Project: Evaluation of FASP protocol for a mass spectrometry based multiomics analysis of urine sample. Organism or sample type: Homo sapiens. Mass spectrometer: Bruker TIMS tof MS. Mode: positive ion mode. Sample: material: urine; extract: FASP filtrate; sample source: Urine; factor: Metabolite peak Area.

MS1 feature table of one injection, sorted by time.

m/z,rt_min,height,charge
209.115,5.85,4.8e3,-
231.167,5.85,3.6e3,-
89.059,5.85,3.0e3,-
227.125,5.86,5.8e3,-
162.053,5.86,5.7e3,-
317.203,5.86,5.5e3,1
403.155,5.86,4.9e3,1
474.167,5.86,3.4e3,1
268.126,5.86,3.3e3,1
238.104,5.86,2.5e3,-
425.137,5.86,2.4e3,1
258.141,5.86,2.3e3,-
602.255,5.86,1.9e3,-
330.144,5.87,7.6e3,1
171.110,5.87,2.3e3,-
269.107,5.87,1.9e3,-
340.146,5.87,1.8e3,-
173.093,5.87,1.7e3,-
240.131,5.89,9.1e3,1
457.176,5.89,6.8e3,1
607.242,5.89,5.0e3,1
426.193,5.89,3.0e3,1
302.155,5.89,2.2e3,-
189.121,5.89,2.1e3,-
86.095,5.89,9.3e3,-
70.028,5.89,3.8e3,-
439.166,5.89,3.5e3,-
325.171,5.89,3.1e3,-
542.170,5.89,2.9e3,1
155.116,5.89,2.0e3,-
44.049,5.89,1.8e3,-
324.142,5.89,1.7e3,-
183.110,5.90,7.0e3,1
244.115,5.90,4.7e3,1
309.050,5.90,3.8e3,1
488.157,5.90,3.2e3,1
360.197,5.90,2.7e3,-
348.197,5.90,2.4e3,-
405.125,5.90,2.2e3,-
198.110,5.90,1.9e3,-
